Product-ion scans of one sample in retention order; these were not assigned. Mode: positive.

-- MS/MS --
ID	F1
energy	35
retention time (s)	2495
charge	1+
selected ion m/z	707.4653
|MZ|int|
|:-:|:-:|
|595.444|1000|
|613.380|63|
|539.539|46|
|689.370|35|

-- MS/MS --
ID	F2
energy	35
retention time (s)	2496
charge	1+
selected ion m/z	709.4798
|MZ|int|
|:-:|:-:|
|597.585|1000|
|596.732|123|
|691.338|35|

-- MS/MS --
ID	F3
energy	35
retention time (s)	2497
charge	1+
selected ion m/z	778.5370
|MZ|int|
|:-:|:-:|
|500.446|1000|
|518.402|934|
|759.501|289|
|416.397|136|
|665.613|130|
|679.675|129|
|760.474|127|
|317.018|113|
|549.909|111|
|595.571|82|
|470.974|71|
|700.634|63|
|617.488|60|
|632.229|59|
|341.275|51|
|666.484|51|
|653.554|50|
|517.193|50|

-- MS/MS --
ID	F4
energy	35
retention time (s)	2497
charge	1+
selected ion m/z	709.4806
|MZ|int|
|:-:|:-:|
|597.459|1000|
|596.569|139|

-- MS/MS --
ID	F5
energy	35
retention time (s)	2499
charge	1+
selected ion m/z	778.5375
|MZ|int|
|:-:|:-:|
|500.399|1000|
|518.237|643|
|379.432|319|
|666.545|316|
|720.438|290|
|680.422|283|
|430.769|264|
|760.195|261|
|273.172|238|
|427.384|173|
|572.437|165|
|617.362|139|
|665.539|139|
|461.172|138|
|441.156|134|
|248.717|124|
|734.803|94|
|281.241|92|

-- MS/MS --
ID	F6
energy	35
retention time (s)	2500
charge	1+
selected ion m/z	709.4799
|MZ|int|
|:-:|:-:|
|597.499|1000|
|596.687|186|

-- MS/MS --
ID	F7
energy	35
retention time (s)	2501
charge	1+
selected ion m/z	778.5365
|MZ|int|
|:-:|:-:|
|500.487|1000|
|617.472|350|
|760.251|327|
|518.329|302|
|538.585|255|
|659.698|228|
|339.196|215|
|502.243|212|
|496.991|166|
|734.453|142|
|536.390|129|
|680.557|113|
|441.248|102|
|463.431|101|
|759.572|93|
|666.252|82|
|595.534|81|
|503.112|66|

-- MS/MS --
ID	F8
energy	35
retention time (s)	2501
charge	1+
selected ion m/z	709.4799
|MZ|int|
|:-:|:-:|
|597.591|1000|
|596.403|228|
|691.305|77|
|611.523|50|
|522.953|44|

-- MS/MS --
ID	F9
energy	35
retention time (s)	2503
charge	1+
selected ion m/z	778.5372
|MZ|int|
|:-:|:-:|
|500.428|1000|
|518.348|361|
|665.893|175|
|608.927|131|
|497.319|108|
|760.461|95|
|447.138|83|
|520.994|79|
|472.215|78|
|595.116|73|
|617.245|68|
|648.702|58|
|689.111|57|
|411.185|55|
|580.090|48|
|742.187|44|
|279.981|38|
|666.699|38|

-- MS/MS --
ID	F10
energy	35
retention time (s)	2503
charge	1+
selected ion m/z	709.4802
|MZ|int|
|:-:|:-:|
|597.541|1000|
|596.615|134|

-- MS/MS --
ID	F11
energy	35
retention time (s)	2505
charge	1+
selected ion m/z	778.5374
|MZ|int|
|:-:|:-:|
|500.389|1000|
|665.737|511|
|518.158|413|
|760.425|235|
|746.272|161|
|317.276|159|
|700.824|153|
|595.624|150|
|281.103|104|
|516.321|102|
|371.244|95|
|505.203|93|
|593.428|91|
|718.580|73|
|759.456|63|
|680.314|58|
|747.137|57|
|633.445|51|

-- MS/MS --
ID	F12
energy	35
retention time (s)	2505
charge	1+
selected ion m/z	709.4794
|MZ|int|
|:-:|:-:|
|597.512|1000|
|596.577|82|
|691.454|32|

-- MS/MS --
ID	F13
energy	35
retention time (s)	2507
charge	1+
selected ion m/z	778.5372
|MZ|int|
|:-:|:-:|
|518.349|1000|
|500.364|729|
|734.304|312|
|621.493|237|
|595.590|177|
|742.300|154|
|665.720|128|
|497.031|120|
|548.255|112|
|503.285|110|
|428.982|108|
|387.374|108|
|283.102|103|
|722.434|92|
|601.291|74|
|759.250|56|
|719.513|48|
|608.297|38|

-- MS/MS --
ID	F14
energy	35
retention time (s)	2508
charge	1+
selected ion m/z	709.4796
|MZ|int|
|:-:|:-:|
|597.574|1000|
|596.617|438|
|595.596|53|
|691.589|38|
|561.402|33|

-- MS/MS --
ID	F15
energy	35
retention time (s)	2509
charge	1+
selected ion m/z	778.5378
|MZ|int|
|:-:|:-:|
|500.511|1000|
|518.329|987|
|680.553|478|
|558.862|469|
|595.648|345|
|554.454|317|
|666.269|267|
|535.497|256|
|373.282|225|
|687.819|185|
|507.312|184|
|704.888|154|
|760.168|140|
|636.556|115|
|700.388|77|
|637.583|75|
|520.963|73|
|691.744|51|

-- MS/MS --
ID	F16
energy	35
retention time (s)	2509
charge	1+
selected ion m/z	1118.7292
|MZ|int|
|:-:|:-:|
|729.536|1000|
|720.844|961|
|1076.173|709|
|930.703|684|
|964.084|680|
|948.427|489|
|858.878|451|
|650.384|415|
|1000.603|246|

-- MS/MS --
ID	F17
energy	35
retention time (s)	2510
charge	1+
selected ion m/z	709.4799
|MZ|int|
|:-:|:-:|
|597.451|1000|
|596.417|147|
|691.341|34|

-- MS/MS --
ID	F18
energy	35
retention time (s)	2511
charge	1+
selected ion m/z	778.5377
|MZ|int|
|:-:|:-:|
|500.366|1000|
|518.366|438|
|451.138|185|
|595.540|127|
|665.983|119|
|680.030|111|
|357.216|79|
|680.819|70|
|547.528|63|
|759.480|61|
|615.664|44|
|742.560|42|
|345.345|31|

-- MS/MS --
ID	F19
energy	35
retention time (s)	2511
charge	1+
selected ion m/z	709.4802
|MZ|int|
|:-:|:-:|
|597.450|1000|
|596.601|124|
|611.575|44|

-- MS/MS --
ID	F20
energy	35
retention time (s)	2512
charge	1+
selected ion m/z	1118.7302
|MZ|int|
|:-:|:-:|
|948.787|1000|
|635.201|962|
|1055.080|730|
|795.203|532|
|892.272|475|
|763.566|475|
|1073.187|236|

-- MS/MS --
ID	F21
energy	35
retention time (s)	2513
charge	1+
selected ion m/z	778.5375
|MZ|int|
|:-:|:-:|
|500.433|1000|
|518.336|947|
|691.746|456|
|595.608|336|
|759.336|258|
|483.273|160|
|239.263|133|
|733.408|122|
|598.531|93|
|561.639|93|
|445.886|82|
|616.224|76|
|673.983|69|
|666.717|62|
|659.596|55|
|357.233|37|

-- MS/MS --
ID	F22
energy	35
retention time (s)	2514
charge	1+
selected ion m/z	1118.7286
|MZ|int|
|:-:|:-:|
|1006.588|1000|
|1015.693|626|
|876.502|591|
|668.279|450|
|744.611|450|
|485.509|442|
|587.413|435|
|781.928|414|
|989.289|218|
|1090.735|214|

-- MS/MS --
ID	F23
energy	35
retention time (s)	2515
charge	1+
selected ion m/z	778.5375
|MZ|int|
|:-:|:-:|
|500.355|1000|
|760.200|385|
|554.387|379|
|518.195|297|
|727.363|244|
|282.227|124|
|446.360|123|
|595.660|111|
|770.210|105|
|440.038|90|
|525.439|60|
|749.659|55|
|680.581|49|
|293.283|45|
|665.502|44|
|761.810|41|
|259.212|33|

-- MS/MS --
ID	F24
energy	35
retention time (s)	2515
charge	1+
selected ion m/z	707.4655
|MZ|int|
|:-:|:-:|
|595.564|1000|
|613.594|98|
|689.272|53|
|675.664|32|

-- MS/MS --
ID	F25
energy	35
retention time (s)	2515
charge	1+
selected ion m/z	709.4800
|MZ|int|
|:-:|:-:|
|597.602|1000|
|596.346|184|
|579.639|43|

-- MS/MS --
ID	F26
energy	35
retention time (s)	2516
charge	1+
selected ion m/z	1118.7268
|MZ|int|
|:-:|:-:|
|1049.598|1000|
|903.595|970|
|650.560|907|
|890.884|798|
|682.348|437|
|866.821|398|
|1007.830|350|
|736.531|208|

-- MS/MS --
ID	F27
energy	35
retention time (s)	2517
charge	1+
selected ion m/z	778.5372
|MZ|int|
|:-:|:-:|
|500.465|1000|
|518.228|551|
|624.410|111|
|760.335|89|
|742.603|78|
|598.732|73|
|666.018|66|
|371.299|55|
|661.112|53|
|309.100|33|
|658.715|31|

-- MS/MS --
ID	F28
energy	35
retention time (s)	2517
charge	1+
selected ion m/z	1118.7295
|MZ|int|
|:-:|:-:|
|1091.545|1000|
|955.561|652|
|1089.290|650|
|649.129|394|
|1034.474|195|

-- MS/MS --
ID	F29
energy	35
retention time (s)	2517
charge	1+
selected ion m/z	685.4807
|MZ|int|
|:-:|:-:|
|587.335|1000|
|573.499|834|
|473.283|698|
|429.348|615|
|666.929|412|
|338.118|341|
|485.234|315|
|544.832|294|
|474.297|272|
|349.142|244|
|658.575|222|
|653.679|215|
|667.658|214|
|334.943|208|
|242.993|205|
|503.059|188|
|599.211|172|
|432.207|167|

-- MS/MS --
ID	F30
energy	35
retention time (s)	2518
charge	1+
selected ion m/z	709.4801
|MZ|int|
|:-:|:-:|
|597.569|1000|
|596.601|180|
|611.372|33|

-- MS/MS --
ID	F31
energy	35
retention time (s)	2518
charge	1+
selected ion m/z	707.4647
|MZ|int|
|:-:|:-:|
|595.478|1000|
|613.579|43|
|689.423|37|
|577.594|34|
|521.335|33|

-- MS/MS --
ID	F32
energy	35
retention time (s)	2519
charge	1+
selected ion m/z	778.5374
|MZ|int|
|:-:|:-:|
|500.559|1000|
|518.258|440|
|703.890|204|
|759.525|146|
|484.125|111|
|760.303|107|
|648.430|90|
|293.054|86|
|680.270|76|
|551.589|71|
|496.324|58|
|666.791|50|
|595.572|47|
|248.883|34|
|575.327|30|
|424.196|30|

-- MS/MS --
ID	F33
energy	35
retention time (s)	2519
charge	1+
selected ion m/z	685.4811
|MZ|int|
|:-:|:-:|
|573.506|1000|
|667.396|269|
|587.478|248|
|329.386|101|
|528.322|88|
|513.506|81|
|503.430|75|
|348.984|56|
|473.035|55|
|615.431|41|
|666.585|40|
|405.350|39|
|555.526|37|
|623.638|36|
|604.709|32|
|658.483|30|

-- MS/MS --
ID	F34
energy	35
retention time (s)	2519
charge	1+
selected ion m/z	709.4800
|MZ|int|
|:-:|:-:|
|597.520|1000|
|596.597|266|
|691.179|31|

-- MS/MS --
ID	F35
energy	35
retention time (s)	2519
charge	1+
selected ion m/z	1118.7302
|MZ|int|
|:-:|:-:|
|655.488|1000|
|609.325|724|
|630.127|616|
|920.754|525|
|500.375|449|
|962.683|447|
|1013.482|344|
|1008.473|308|
|939.033|244|

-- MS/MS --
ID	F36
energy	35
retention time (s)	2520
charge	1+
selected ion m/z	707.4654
|MZ|int|
|:-:|:-:|
|595.495|1000|
|613.510|58|
|539.572|38|

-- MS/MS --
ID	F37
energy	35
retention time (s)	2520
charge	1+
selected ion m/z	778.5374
|MZ|int|
|:-:|:-:|
|500.393|1000|
|518.391|700|
|502.986|407|
|441.171|280|
|665.500|216|
|544.572|169|
|742.450|168|
|678.344|157|
|482.958|153|
|679.407|120|
|761.372|111|
|680.859|108|
|478.045|104|
|748.629|98|
|430.283|95|
|541.633|88|
|575.197|82|
|700.352|82|

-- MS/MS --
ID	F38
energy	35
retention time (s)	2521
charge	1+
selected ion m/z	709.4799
|MZ|int|
|:-:|:-:|
|597.492|1000|
|596.603|500|
|691.378|86|
|595.832|57|
|611.499|48|
|523.342|38|
|690.541|37|
|561.658|31|

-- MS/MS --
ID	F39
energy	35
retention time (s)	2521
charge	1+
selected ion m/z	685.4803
|MZ|int|
|:-:|:-:|
|573.517|1000|
|667.461|373|
|635.195|243|
|349.142|178|
|446.828|166|
|587.720|165|
|260.939|161|
|423.296|149|
|405.156|140|
|553.359|137|
|393.405|135|
|212.207|122|
|415.486|116|
|242.308|110|
|649.575|91|
|513.488|91|
|260.033|90|
|517.762|86|

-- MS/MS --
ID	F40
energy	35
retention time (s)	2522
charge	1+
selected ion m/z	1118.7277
|MZ|int|
|:-:|:-:|
|1021.404|1000|
|790.508|571|
|1004.634|418|
|866.738|393|
|799.228|302|
|524.184|229|
|650.806|214|
|552.173|200|

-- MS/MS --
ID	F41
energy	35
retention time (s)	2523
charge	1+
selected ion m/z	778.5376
|MZ|int|
|:-:|:-:|
|500.324|1000|
|518.455|602|
|549.149|467|
|595.244|172|
|742.386|152|
|760.442|132|
|521.258|107|
|665.571|103|
|314.173|88|
|681.557|69|
|613.573|69|
|744.471|67|
|519.938|57|
|660.193|57|
|317.384|55|
|699.490|53|
|700.318|47|
|517.266|39|

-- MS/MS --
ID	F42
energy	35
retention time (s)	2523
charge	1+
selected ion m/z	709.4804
|MZ|int|
|:-:|:-:|
|597.498|1000|
|596.732|134|
|691.313|35|

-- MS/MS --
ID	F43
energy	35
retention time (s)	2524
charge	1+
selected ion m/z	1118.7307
|MZ|int|
|:-:|:-:|
|948.669|1000|
|867.723|659|
|891.516|551|
|1003.832|537|
|829.712|467|
|1086.417|367|
|1100.500|355|
|418.183|325|
|524.378|205|
|657.365|179|
|447.349|154|
|895.383|153|

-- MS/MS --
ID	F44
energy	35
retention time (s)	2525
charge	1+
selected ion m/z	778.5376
|MZ|int|
|:-:|:-:|
|500.443|1000|
|666.469|498|
|518.495|319|
|647.483|129|
|553.610|123|
|595.250|110|
|576.483|109|
|575.783|104|
|578.284|97|
|282.117|95|
|443.253|93|
|332.396|91|
|631.263|89|
|761.107|86|
|662.317|84|
|355.385|77|
|680.822|75|
|601.334|73|

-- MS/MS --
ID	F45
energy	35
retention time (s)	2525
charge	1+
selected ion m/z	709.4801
|MZ|int|
|:-:|:-:|
|597.526|1000|
|596.479|83|
|690.957|36|

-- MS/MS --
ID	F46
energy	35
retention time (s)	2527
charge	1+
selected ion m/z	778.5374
|MZ|int|
|:-:|:-:|
|500.589|1000|
|553.716|980|
|518.425|854|
|595.332|569|
|548.421|448|
|665.986|253|
|593.519|181|
|336.395|166|
|665.234|143|
|345.251|109|
|666.864|76|
|325.255|73|
|644.528|73|
|742.043|65|
|742.819|63|
|499.282|62|
|761.398|51|
|587.503|51|

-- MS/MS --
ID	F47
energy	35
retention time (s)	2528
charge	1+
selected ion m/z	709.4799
|MZ|int|
|:-:|:-:|
|597.512|1000|
|596.578|139|
|691.511|65|

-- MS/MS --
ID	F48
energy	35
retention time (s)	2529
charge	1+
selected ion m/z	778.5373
|MZ|int|
|:-:|:-:|
|500.439|1000|
|518.334|697|
|554.367|369|
|595.594|324|
|703.864|247|
|376.092|224|
|357.237|171|
|760.530|171|
|757.484|114|
|666.706|108|
|679.749|105|
|646.998|88|
|616.388|84|
|665.836|76|
|471.119|70|
|280.877|67|
|253.983|65|
|661.396|54|

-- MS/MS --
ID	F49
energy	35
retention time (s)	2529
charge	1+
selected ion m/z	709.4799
|MZ|int|
|:-:|:-:|
|597.589|1000|
|596.460|243|
|611.405|57|
|691.523|56|

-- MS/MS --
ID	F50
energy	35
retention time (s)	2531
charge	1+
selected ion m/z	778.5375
|MZ|int|
|:-:|:-:|
|500.195|1000|
|518.589|911|
|759.224|484|
|441.503|428|
|509.369|418|
|760.676|269|
|333.368|251|
|466.789|240|
|615.649|192|
|707.794|189|
|680.555|160|
|472.573|136|
|609.513|125|
|595.067|114|
|416.360|104|
|666.869|74|
|614.961|74|

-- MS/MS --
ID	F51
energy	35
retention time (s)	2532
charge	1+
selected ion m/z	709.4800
|MZ|int|
|:-:|:-:|
|597.501|1000|
|596.431|86|
|691.296|30|

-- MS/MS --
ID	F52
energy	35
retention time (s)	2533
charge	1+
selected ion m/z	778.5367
|MZ|int|
|:-:|:-:|
|500.512|1000|
|518.323|379|
|666.581|266|
|693.545|171|
|574.822|133|
|760.367|96|
|680.475|92|
|748.290|77|
|417.126|67|
|640.627|66|
|746.141|63|
|357.151|62|
|615.600|59|
|503.207|56|
|477.452|54|
|609.242|51|
|463.213|45|
|445.009|44|

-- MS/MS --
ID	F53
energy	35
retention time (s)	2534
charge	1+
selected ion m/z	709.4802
|MZ|int|
|:-:|:-:|
|597.442|1000|
|596.423|312|
|595.413|41|
|614.619|36|

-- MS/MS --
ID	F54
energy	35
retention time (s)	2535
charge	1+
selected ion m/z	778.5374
|MZ|int|
|:-:|:-:|
|500.382|1000|
|518.320|650|
|760.300|429|
|666.264|226|
|595.373|175|
|746.280|149|
|742.066|144|
|627.506|132|
|614.427|129|
|619.325|120|
|503.715|107|
|759.191|100|
|678.396|92|
|280.896|83|
|742.974|81|
|696.565|69|
|291.209|57|
|545.246|52|

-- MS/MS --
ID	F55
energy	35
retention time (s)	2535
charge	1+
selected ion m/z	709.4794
|MZ|int|
|:-:|:-:|
|597.418|1000|
|691.571|36|

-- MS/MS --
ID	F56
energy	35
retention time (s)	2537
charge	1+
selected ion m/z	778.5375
|MZ|int|
|:-:|:-:|
|500.469|1000|
|518.362|213|
|666.843|198|
|679.339|171|
|665.788|166|
|680.504|112|
|742.417|109|
|750.525|98|
|554.374|97|
|760.268|82|
|595.038|44|
|504.208|38|
|593.203|34|

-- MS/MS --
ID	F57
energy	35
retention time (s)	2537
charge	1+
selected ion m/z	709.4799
|MZ|int|
|:-:|:-:|
|597.514|1000|
|596.474|169|

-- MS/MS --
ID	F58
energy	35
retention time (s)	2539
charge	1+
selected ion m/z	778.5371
|MZ|int|
|:-:|:-:|
|518.360|1000|
|686.123|928|
|760.134|840|
|680.483|529|
|500.449|472|
|372.070|397|
|665.358|349|
|311.150|319|
|711.599|312|
|441.179|270|
|700.590|235|
|698.562|229|
|595.516|214|
|718.507|202|
|716.551|201|
|693.358|194|
|347.035|188|
|666.152|176|

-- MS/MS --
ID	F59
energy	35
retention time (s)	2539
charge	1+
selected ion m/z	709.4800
|MZ|int|
|:-:|:-:|
|597.485|1000|
|596.494|229|
|691.209|45|
|578.866|38|
|611.482|31|

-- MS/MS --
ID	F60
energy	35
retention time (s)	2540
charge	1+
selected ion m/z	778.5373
|MZ|int|
|:-:|:-:|
|500.480|1000|
|518.353|648|
|666.293|255|
|486.332|199|
|758.635|162|
|647.841|157|
|615.951|149|
|742.227|147|
|481.581|142|
|592.531|117|
|447.219|107|
|445.105|103|
|595.547|102|
|505.024|72|
|280.332|67|
|430.886|54|
|478.253|53|
|683.458|49|

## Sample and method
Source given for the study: Brassica oleracea var. capitata
Mass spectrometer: LTQ-FT (Thermo Fisher Scientific)
This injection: cultivar: Satsukiou; organism: Brassica oleracea var. capitata; tissue: leaf
Data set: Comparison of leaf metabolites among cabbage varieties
